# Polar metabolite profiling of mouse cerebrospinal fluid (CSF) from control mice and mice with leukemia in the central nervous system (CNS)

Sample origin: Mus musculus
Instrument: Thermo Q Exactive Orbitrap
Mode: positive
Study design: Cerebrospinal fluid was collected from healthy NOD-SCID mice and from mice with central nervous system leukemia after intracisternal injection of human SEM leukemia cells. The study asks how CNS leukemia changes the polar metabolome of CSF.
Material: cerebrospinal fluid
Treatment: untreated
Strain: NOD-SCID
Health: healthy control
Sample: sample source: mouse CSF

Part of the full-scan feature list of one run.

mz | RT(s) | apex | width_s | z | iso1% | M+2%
275.087 | 515 | 5.0e6 | 27 | 1 | 13 | -
199.071 | 515 | 4.5e6 | 11 | - | - | -
248.076 | 515 | 3.6e6 | 25 | - | - | -
298.093 | 515 | 3.2e6 | 16 | - | - | -
319.004 | 515 | 2.8e6 | 11 | - | - | -
160.060 | 515 | 2.7e6 | 17 | - | - | -
102.055 | 516 | 4.1e7 | 10 | - | - | -
190.071 | 516 | 5.6e6 | 24 | - | - | -
143.045 | 516 | 3.8e6 | 10 | - | - | -
132.076 | 518 | 2.0e7 | 5 | - | - | -
219.097 | 519 | 3.7e7 | 16 | 1 | 9 | 1
185.092 | 519 | 3.1e7 | 44 | 1 | 9 | -
104.070 | 519 | 7.4e6 | 21 | - | - | -
204.086 | 519 | 7.0e6 | 17 | 1 | 9 | -
125.071 | 519 | 5.1e6 | 79 | - | - | -
84.044 | 519 | 4.5e6 | 22 | - | - | -
206.102 | 519 | 3.8e6 | 13 | - | - | -
186.076 | 519 | 3.6e6 | 19 | - | - | -
282.117 | 519 | 2.9e6 | 43 | - | - | -
250.091 | 521 | 1.6e7 | 21 | 1 | 11 | -
212.055 | 521 | 1.1e7 | 10 | 1 | 9 | -
167.081 | 521 | 1.0e7 | 99 | 1 | 10 | -
164.055 | 521 | 8.9e6 | 19 | 1 | 6 | 6
220.081 | 521 | 6.5e6 | 35 | - | - | -
191.102 | 521 | 5.0e6 | 13 | - | - | -
192.086 | 521 | 4.9e6 | 25 | 1 | 7 | -
221.113 | 521 | 4.9e6 | 16 | - | - | -
248.112 | 521 | 4.4e6 | 13 | - | - | -
262.091 | 521 | 3.8e6 | 25 | - | - | -
294.081 | 521 | 3.7e6 | 54 | - | - | -
280.102 | 521 | 3.5e6 | 27 | 1 | 12 | -
246.144 | 521 | 3.3e6 | 10 | - | - | -
263.087 | 521 | 3.2e6 | 16 | - | - | -
146.044 | 521 | 3.1e6 | 17 | - | - | -
192.050 | 522 | 1.1e8 | 14 | 1 | 7 | 1
90.055 | 522 | 1.1e7 | 6 | - | - | -
202.034 | 522 | 5.3e6 | 14 | - | - | -
156.029 | 522 | 4.5e6 | 19 | - | - | -
191.066 | 522 | 4.3e6 | 22 | - | - | -
173.055 | 522 | 3.4e6 | 19 | - | - | -
132.077 | 526 | 6.9e8 | 6 | - | - | -
125.076 | 526 | 1.1e7 | 6 | - | - | -
189.123 | 526 | 1.0e7 | 11 | 1 | 9 | -
147.028 | 526 | 2.7e6 | 11 | - | - | -
102.055 | 527 | 4.5e7 | 22 | 1 | 5 | -
110.071 | 527 | 1.2e7 | 6 | - | - | -
118.079 | 527 | 5.0e6 | 6 | - | - | -
172.096 | 527 | 2.8e6 | 11 | - | - | -
120.065 | 529 | 1.0e8 | 24 | 1 | 4 | 1
74.060 | 529 | 8.4e6 | 13 | - | - | -
212.095 | 530 | 3.8e7 | 24 | 1 | 8 | 5
133.073 | 530 | 1.6e7 | 8 | 1 | 6 | -
125.076 | 530 | 1.5e7 | 8 | - | - | -
132.071 | 530 | 9.0e6 | 6 | - | - | -
255.144 | 530 | 2.9e6 | 14 | - | - | -
156.076 | 532 | 1.3e8 | 16 | 1 | 7 | -
110.071 | 532 | 1.8e7 | 8 | 1 | 8 | -
310.112 | 532 | 1.5e7 | 14 | 1 | 13 | -
114.066 | 532 | 1.3e7 | 14 | - | - | -
132.082 | 532 | 1.1e7 | 13 | - | - | -
713.065 | 532 | 9.9e6 | 11 | - | - | -
132.081 | 532 | 9.8e6 | 10 | - | - | -
711.068 | 532 | 7.9e6 | 13 | - | - | -
715.062 | 532 | 7.0e6 | 13 | - | - | -
709.071 | 532 | 4.8e6 | 13 | - | - | -
717.059 | 532 | 4.8e6 | 11 | - | - | -
266.086 | 532 | 4.5e6 | 35 | 1 | 12 | -
132.117 | 532 | 4.5e6 | 10 | - | - | -
338.049 | 532 | 4.2e6 | 13 | - | - | -
446.052 | 532 | 3.5e6 | 11 | - | - | -
340.046 | 532 | 2.9e6 | 13 | - | - | -
499.056 | 532 | 2.8e6 | 11 | - | - | -
164.084 | 532 | 2.8e6 | 16 | - | - | -
115.050 | 532 | 2.7e6 | 11 | - | - | -
444.055 | 532 | 2.7e6 | 13 | - | - | -
132.077 | 534 | 1.7e9 | 13 | 1 | 0 | -
258.109 | 534 | 1.2e8 | 13 | 1 | 8 | 1
133.080 | 534 | 7.1e7 | 13 | 1 | 2 | -
165.088 | 534 | 6.9e7 | 16 | - | - | -
90.055 | 534 | 5.3e7 | 14 | 1 | 4 | -
118.079 | 534 | 1.1e7 | 13 | - | - | -
274.091 | 534 | 9.5e6 | 14 | 1 | 11 | -
292.102 | 534 | 7.5e6 | 24 | 1 | 11 | 7
332.094 | 534 | 6.5e6 | 16 | 1 | 13 | -
441.162 | 535 | 4.2e7 | 13 | 1 | 22 | 3
212.139 | 535 | 3.2e7 | 14 | 1 | 10 | -
132.072 | 535 | 8.3e6 | 13 | - | - | -
132.035 | 535 | 4.1e6 | 16 | - | - | -
159.076 | 535 | 3.1e6 | 13 | - | - | -
197.055 | 535 | 2.7e6 | 16 | - | - | -
233.076 | 537 | 6.5e7 | 14 | 1 | 9 | 1
215.066 | 537 | 1.1e7 | 13 | 1 | 9 | -
217.129 | 540 | 6.7e6 | 17 | 1 | 9 | -
222.097 | 540 | 6.6e6 | 16 | 1 | 10 | -
129.066 | 540 | 5.9e6 | 17 | - | - | -
126.055 | 540 | 5.4e6 | 56 | - | - | -
134.117 | 540 | 5.2e6 | 16 | - | - | -
111.055 | 540 | 3.9e6 | 51 | - | - | -
296.097 | 540 | 3.3e6 | 14 | - | - | -
358.114 | 540 | 2.9e6 | 11 | - | - | -
94.062 | 540 | 2.8e6 | 14 | - | - | -
194.066 | 541 | 1.3e7 | 16 | 1 | 7 | -
238.091 | 541 | 1.2e7 | 30 | 1 | 8 | -
336.089 | 543 | 2.1e7 | 14 | 1 | 10 | 5
132.066 | 543 | 1.4e7 | 10 | - | - | -
309.128 | 543 | 1.0e7 | 11 | 1 | 11 | -
333.085 | 543 | 7.4e6 | 14 | 1 | 12 | -
208.081 | 543 | 7.1e6 | 36 | 1 | 9 | -
247.092 | 545 | 1.7e7 | 10 | 1 | 10 | -
268.102 | 545 | 1.2e7 | 19 | 1 | 9 | 5
224.076 | 545 | 8.1e6 | 10 | 1 | 7 | -
155.045 | 545 | 5.0e6 | 10 | - | - | -
408.112 | 545 | 3.2e6 | 13 | 1 | 16 | -
173.055 | 545 | 2.9e6 | 10 | - | - | -
148.060 | 546 | 8.1e6 | 10 | 1 | 7 | -
144.065 | 548 | 8.7e6 | 21 | - | - | -
146.081 | 548 | 6.1e6 | 27 | - | - | -
149.080 | 549 | 2.8e6 | 6 | - | - | -
130.044 | 549 | 2.7e6 | 8 | - | - | -
147.081 | 553 | 3.5e6 | 19 | - | - | -
74.096 | 554 | 2.6e7 | 27 | - | - | -
147.076 | 556 | 8.1e8 | 17 | 1 | 6 | 1
130.050 | 556 | 6.9e8 | 17 | 1 | 5 | 1
84.044 | 556 | 3.6e7 | 17 | 1 | 5 | -
171.076 | 556 | 2.9e7 | 17 | 1 | 8 | -
101.071 | 557 | 1.4e7 | 13 | 1 | 6 | -
148.073 | 557 | 5.8e6 | 17 | - | - | -
147.070 | 557 | 4.8e6 | 13 | - | - | -
130.045 | 557 | 4.3e6 | 14 | - | - | -
126.022 | 561 | 1.6e7 | 14 | 1 | 3 | 5
74.096 | 564 | 2.8e7 | 10 | - | - | -
74.096 | 570 | 3.3e7 | 8 | - | - | -
157.170 | 570 | 2.5e7 | 65 | 1 | 10 | -
144.065 | 570 | 1.4e7 | 19 | 1 | 7 | -
162.076 | 572 | 7.3e7 | 16 | 1 | 6 | 1
180.086 | 572 | 1.8e7 | 16 | 1 | 7 | -
263.087 | 573 | 2.4e7 | 14 | 1 | 10 | 1
227.113 | 573 | 8.9e6 | 13 | 1 | 10 | -
347.071 | 573 | 3.5e6 | 22 | 1 | 15 | -
191.066 | 573 | 3.3e6 | 16 | - | - | -
257.076 | 576 | 2.8e6 | 33 | - | - | -
102.055 | 578 | 1.4e7 | 41 | - | - | -
190.071 | 578 | 4.8e6 | 13 | 1 | 7 | -
256.092 | 578 | 4.8e6 | 14 | 1 | 12 | -
106.050 | 581 | 1.3e7 | 22 | 1 | 3 | -
384.114 | 583 | 5.7e6 | 13 | 1 | 13 | -
250.091 | 583 | 4.2e6 | 16 | 1 | 11 | -
294.081 | 583 | 4.0e6 | 18 | 1 | 13 | -
74.096 | 584 | 3.2e7 | 21 | - | - | -
198.051 | 586 | 3.5e6 | 14 | 1 | 8 | -
176.103 | 592 | 2.8e7 | 13 | 1 | 7 | -
159.076 | 592 | 2.4e7 | 13 | 1 | 6 | -
154.074 | 592 | 1.1e7 | 13 | - | - | -
136.063 | 592 | 2.8e6 | 13 | - | - | -
241.129 | 596 | 2.2e7 | 14 | 1 | 11 | -
156.077 | 596 | 2.0e7 | 14 | 1 | 6 | -
136.060 | 596 | 1.6e7 | 14 | 1 | 5 | -
184.073 | 597 | 8.0e7 | 18 | 1 | 5 | -
277.139 | 597 | 3.4e6 | 16 | 1 | 13 | -
74.096 | 600 | 2.0e7 | 11 | - | - | -
321.092 | 602 | 6.2e6 | 14 | 1 | 12 | 10
328.123 | 602 | 5.4e6 | 24 | - | - | -
419.081 | 602 | 3.1e6 | 16 | 1 | 15 | -
508.072 | 604 | 9.0e6 | 14 | 1 | 18 | 9
505.068 | 604 | 3.1e6 | 14 | 1 | 23 | 9
277.055 | 607 | 1.1e7 | 16 | 1 | 12 | 2
293.097 | 608 | 6.7e6 | 18 | 1 | 11 | -
322.112 | 608 | 4.7e6 | 30 | 1 | 13 | -
200.055 | 610 | 7.2e6 | 21 | - | - | -
205.081 | 612 | 1.0e7 | 16 | 1 | 7 | -
232.129 | 612 | 8.2e6 | 13 | 1 | 9 | -
310.112 | 615 | 3.0e6 | 19 | 1 | 14 | -
166.071 | 616 | 2.8e8 | 25 | 1 | 5 | -
212.043 | 616 | 2.6e7 | 11 | 1 | 4 | 1
120.065 | 616 | 1.1e7 | 35 | - | - | -
276.118 | 618 | 2.9e7 | 13 | 1 | 11 | -
184.108 | 619 | 3.2e6 | 59 | - | - | -
220.081 | 621 | 2.9e6 | 49 | - | - | -
224.076 | 623 | 6.1e6 | 16 | 1 | 7 | -
191.066 | 627 | 7.0e6 | 19 | - | - | -
148.060 | 629 | 2.7e7 | 40 | 1 | 6 | -
102.055 | 629 | 2.2e7 | 16 | - | - | -
210.060 | 629 | 8.3e6 | 14 | 1 | 8 | -
192.050 | 629 | 5.6e6 | 16 | 1 | 7 | -
254.086 | 629 | 5.0e6 | 14 | 1 | 9 | -
318.081 | 631 | 1.3e7 | 14 | 1 | 14 | -
236.076 | 631 | 2.8e6 | 33 | 1 | 11 | -
131.034 | 631 | 2.8e6 | 21 | - | - | -
74.096 | 632 | 2.8e7 | 19 | - | - | -
278.086 | 632 | 4.0e6 | 24 | 1 | 13 | -
112.039 | 632 | 3.7e6 | 25 | - | - | -
231.010 | 632 | 3.3e6 | 11 | - | - | -
231.097 | 632 | 3.0e6 | 14 | 1 | 8 | -
266.086 | 634 | 5.2e6 | 57 | 1 | 9 | -
249.045 | 634 | 5.0e6 | 13 | - | - | -
277.139 | 634 | 4.3e6 | 13 | 1 | 10 | -
284.097 | 634 | 3.0e6 | 14 | 1 | 10 | -
204.050 | 639 | 5.5e6 | 11 | 1 | 7 | -
74.096 | 640 | 2.8e7 | 11 | - | - | -
233.149 | 640 | 3.2e6 | 11 | 1 | 13 | -
230.065 | 642 | 5.5e7 | 16 | 1 | 10 | 1
314.107 | 643 | 8.5e6 | 16 | 1 | 12 | 3
173.128 | 650 | 3.0e6 | 54 | - | - | -
74.096 | 655 | 2.8e7 | 27 | - | - | -
102.055 | 658 | 1.0e7 | 43 | - | - | -
363.102 | 658 | 4.1e6 | 14 | 1 | 12 | -
203.150 | 664 | 3.3e6 | 21 | 1 | 10 | -
330.102 | 666 | 4.9e6 | 14 | 1 | 10 | -
180.086 | 669 | 1.8e7 | 69 | 1 | 7 | 1
314.107 | 669 | 7.1e6 | 14 | 1 | 11 | -
275.039 | 669 | 5.2e6 | 21 | 1 | 12 | -
162.076 | 670 | 1.7e7 | 72 | 1 | 8 | -
210.060 | 670 | 1.4e7 | 13 | 1 | 7 | -
365.082 | 670 | 6.3e6 | 22 | 1 | 12 | 4
308.097 | 670 | 3.1e6 | 18 | 1 | 11 | -
74.096 | 682 | 2.4e7 | 8 | - | - | -
251.087 | 685 | 5.1e6 | 18 | 1 | 7 | -
74.096 | 693 | 3.0e7 | 21 | - | - | -
206.066 | 693 | 9.0e6 | 16 | 1 | 8 | -
111.092 | 693 | 3.9e6 | 343 | - | - | -
229.154 | 694 | 9.8e6 | 64 | 1 | 12 | -
236.076 | 698 | 2.3e7 | 14 | 1 | 8 | 1
364.098 | 707 | 5.0e6 | 11 | 1 | 14 | -
74.096 | 710 | 2.8e7 | 19 | - | - | -
310.112 | 710 | 5.1e6 | 18 | 1 | 12 | 3
278.086 | 712 | 4.8e6 | 13 | 1 | 12 | -
101.071 | 714 | 9.6e6 | 26 | - | - | -
123.040 | 715 | 4.4e6 | 14 | 1 | 4 | 14
164.067 | 715 | 3.3e6 | 14 | - | - | -
195.025 | 715 | 3.2e6 | 13 | - | - | -
189.159 | 717 | 1.6e7 | 14 | 1 | 10 | 1
101.071 | 722 | 1.2e7 | 27 | 1 | 4 | -
364.243 | 723 | 3.1e6 | 35 | 1 | 17 | -
74.096 | 725 | 2.3e7 | 6 | - | - | -
74.096 | 744 | 2.9e7 | 8 | - | - | -
74.096 | 752 | 2.9e7 | 11 | - | - | -
118.086 | 752 | 4.6e6 | 6 | - | - | -
115.123 | 752 | 3.5e6 | 114 | - | - | -
161.128 | 754 | 3.6e6 | 15 | 1 | 8 | -
247.165 | 757 | 5.6e7 | 65 | 1 | 12 | -
118.086 | 757 | 4.4e6 | 15 | - | - | -
118.086 | 777 | 4.9e6 | 10 | - | - | -
250.037 | 783 | 3.5e6 | 13 | 1 | 8 | 4
147.113 | 793 | 3.4e7 | 18 | 1 | 7 | -
130.086 | 793 | 1.9e7 | 18 | 1 | 6 | -
246.181 | 793 | 7.0e6 | 18 | 1 | 10 | -
118.086 | 793 | 4.8e6 | 29 | - | - | -
155.127 | 794 | 5.2e6 | 18 | - | - | -
74.096 | 798 | 2.7e7 | 10 | - | - | -
115.123 | 812 | 3.9e6 | 28 | - | - | -
118.086 | 815 | 5.2e6 | 10 | - | - | -
115.123 | 817 | 4.0e6 | 13 | - | - | -
175.119 | 822 | 1.3e8 | 21 | 1 | 6 | -
185.127 | 824 | 3.3e7 | 21 | - | - | -
74.096 | 824 | 2.9e7 | 31 | - | - | -
113.107 | 824 | 8.3e6 | 349 | - | - | -
118.086 | 824 | 5.0e6 | 10 | - | - | -
74.096 | 833 | 2.6e7 | 31 | - | - | -
115.123 | 841 | 4.1e6 | 23 | - | - | -
111.092 | 848 | 3.2e6 | 65 | - | - | -
139.123 | 850 | 3.7e6 | 487 | - | - | -
115.123 | 872 | 4.0e6 | 99 | - | - | -
74.096 | 877 | 2.6e7 | 33 | - | - | -
74.096 | 897 | 2.2e7 | 16 | - | - | -
74.096 | 905 | 2.2e7 | 10 | - | - | -
118.086 | 905 | 4.8e6 | 60 | - | - | -
74.096 | 921 | 2.2e7 | 20 | - | - | -
113.107 | 923 | 7.4e6 | 106 | - | - | -
74.096 | 941 | 2.3e7 | 15 | - | - | -
118.086 | 946 | 4.8e6 | 39 | - | - | -
118.086 | 967 | 4.9e6 | 37 | - | - | -
115.123 | 968 | 3.6e6 | 28 | - | - | -
74.096 | 970 | 2.1e7 | 11 | - | - | -
74.096 | 1001 | 2.0e7 | 10 | - | - | -
115.123 | 1006 | 3.5e6 | 41 | - | - | -
165.087 | 1016 | 2.2e7 | 21 | 1 | 5 | 1
128.948 | 1025 | 4.1e6 | 14 | - | - | -
128.960 | 1028 | 2.8e6 | 43 | - | - | -
274.909 | 1030 | 1.6e8 | 41 | - | - | -
314.902 | 1030 | 1.4e7 | 38 | - | - | -
235.920 | 1030 | 4.2e6 | 41 | - | - | -
610.863 | 1030 | 2.7e6 | 36 | - | - | -
252.928 | 1032 | 9.5e6 | 43 | - | - | -
354.894 | 1032 | 4.7e6 | 38 | - | - | -
928.756 | 1032 | 3.1e6 | 30 | - | - | -
486.863 | 1033 | 1.5e7 | 38 | - | - | -
464.881 | 1033 | 1.0e7 | 40 | 1 | 8 | 4
632.845 | 1033 | 9.3e6 | 36 | - | - | -
548.864 | 1033 | 9.1e6 | 38 | 1 | 8 | -
716.827 | 1033 | 8.2e6 | 33 | 1 | 10 | 5
380.899 | 1033 | 8.1e6 | 40 | 1 | 9 | 6
822.792 | 1033 | 7.6e6 | 32 | - | - | -
738.809 | 1033 | 7.0e6 | 35 | - | - | -
128.957 | 1033 | 3.3e6 | 27 | - | - | -
833.782 | 1033 | 3.0e6 | 25 | 1 | 19 | -
853.791 | 1033 | 2.8e6 | 25 | - | - | -
128.953 | 1035 | 5.5e8 | 46 | 1 | 1 | -
234.917 | 1035 | 1.7e8 | 43 | - | - | -
340.881 | 1035 | 9.4e7 | 40 | - | - | -
380.873 | 1035 | 6.3e7 | 38 | - | - | -
446.845 | 1035 | 4.5e7 | 36 | - | - | -
424.863 | 1035 | 2.7e7 | 38 | 1 | 5 | -
508.845 | 1035 | 1.4e7 | 36 | 1 | 7 | -
296.917 | 1035 | 1.4e7 | 43 | 1 | 4 | -
530.827 | 1035 | 1.2e7 | 36 | - | - | -
592.801 | 1035 | 1.1e7 | 35 | - | - | -
526.882 | 1035 | 7.1e6 | 38 | - | - | -
720.773 | 1035 | 6.0e6 | 32 | - | - | -
358.891 | 1035 | 5.9e6 | 40 | 1 | 4 | -
804.756 | 1035 | 4.9e6 | 32 | - | - | -
275.913 | 1035 | 3.6e6 | 41 | - | - | -
212.935 | 1035 | 3.5e6 | 41 | - | - | -
552.809 | 1036 | 2.6e7 | 35 | - | - | -
636.791 | 1036 | 1.0e7 | 33 | 1 | 8 | -
420.866 | 1036 | 7.2e6 | 36 | - | - | -
208.938 | 1038 | 1.5e7 | 43 | 1 | 1 | -
764.736 | 1039 | 4.7e6 | 33 | 1 | 9 | 5
128.949 | 1039 | 4.1e6 | 27 | - | - | -
128.958 | 1039 | 3.9e6 | 43 | - | - | -
168.946 | 1041 | 6.7e7 | 44 | - | - | -
318.899 | 1041 | 3.5e7 | 41 | 1 | 4 | -
402.881 | 1041 | 2.7e7 | 40 | - | - | -
486.837 | 1041 | 2.7e7 | 36 | - | - | -
570.845 | 1041 | 1.4e7 | 36 | 1 | 9 | 4
592.827 | 1041 | 1.2e7 | 36 | 1 | 7 | -
658.773 | 1041 | 1.0e7 | 32 | - | - | -
782.773 | 1041 | 5.6e6 | 33 | 1 | 11 | -
884.792 | 1041 | 4.8e6 | 33 | - | - | -
698.764 | 1041 | 3.9e6 | 33 | - | - | -
130.957 | 1041 | 3.8e6 | 29 | - | - | -
341.884 | 1041 | 3.5e6 | 38 | - | - | -
742.755 | 1041 | 3.5e6 | 29 | 1 | 9 | -
826.737 | 1041 | 3.5e6 | 32 | - | - | -
694.845 | 1041 | 3.2e6 | 35 | - | - | -
780.800 | 1041 | 2.8e6 | 30 | 1 | 21 | -
875.773 | 1041 | 2.7e6 | 25 | - | - | -
654.827 | 1043 | 1.1e7 | 33 | - | - | -
676.809 | 1043 | 1.1e7 | 32 | 1 | 9 | -
614.809 | 1043 | 1.1e7 | 33 | 1 | 10 | -
698.791 | 1043 | 9.5e6 | 33 | - | - | -
800.810 | 1043 | 6.0e6 | 32 | - | - | -
906.774 | 1043 | 5.9e6 | 32 | - | - | -
760.791 | 1043 | 5.0e6 | 32 | - | - | -
844.773 | 1043 | 3.4e6 | 32 | - | - | -
130.957 | 1051 | 3.2e6 | 19 | - | - | -
396.847 | 1058 | 7.0e6 | 19 | 1 | 4 | -
462.819 | 1058 | 4.2e6 | 21 | 1 | 7 | 8
502.811 | 1058 | 2.9e6 | 19 | 1 | 5 | -
568.783 | 1058 | 2.8e6 | 19 | - | - | -
250.891 | 1060 | 1.6e7 | 24 | 1 | 3 | 9
290.883 | 1060 | 1.5e7 | 22 | 1 | 3 | 7
356.855 | 1060 | 9.1e6 | 21 | 1 | 4 | 8
78.956 | 1060 | 2.8e6 | 30 | - | - | -
74.096 | 1062 | 4.5e6 | 16 | - | - | -
334.873 | 1062 | 3.7e6 | 22 | - | - | -
144.927 | 1063 | 4.6e7 | 26 | - | - | -
184.920 | 1068 | 6.4e6 | 24 | - | - | -
146.925 | 1068 | 3.4e6 | 26 | - | - | -
74.096 | 1071 | 8.0e6 | 10 | - | - | -
160.901 | 1071 | 4.2e6 | 19 | - | - | -
113.107 | 1084 | 3.7e6 | 120 | - | - | -
74.096 | 1086 | 9.9e6 | 16 | - | - | -
74.096 | 1097 | 9.6e6 | 8 | - | - | -
74.096 | 1107 | 9.4e6 | 20 | - | - | -
118.086 | 1112 | 5.0e6 | 54 | - | - | -
74.096 | 1117 | 1.0e7 | 13 | - | - | -
128.953 | 1119 | 2.6e7 | 7 | 1 | 1 | -
168.946 | 1119 | 4.0e6 | 7 | - | - | -
74.096 | 1137 | 1.0e7 | 10 | - | - | -
74.096 | 1151 | 9.7e6 | 28 | - | - | -
118.086 | 1163 | 4.7e6 | 13 | - | - | -
74.096 | 1171 | 9.2e6 | 10 | - | - | -
74.096 | 1179 | 9.6e6 | 7 | - | - | -
118.086 | 1189 | 4.4e6 | 26 | - | - | -
74.096 | 1191 | 1.0e7 | 26 | - | - | -
118.086 | 1209 | 4.9e6 | 31 | - | - | -
74.096 | 1215 | 8.7e6 | 11 | - | - | -
74.096 | 1224 | 9.0e6 | 7 | - | - | -
118.086 | 1225 | 4.4e6 | 28 | - | - | -
74.096 | 1230 | 8.8e6 | 10 | - | - | -
74.096 | 1234 | 8.0e6 | 8 | - | - | -
74.096 | 1248 | 9.3e6 | 10 | - | - | -
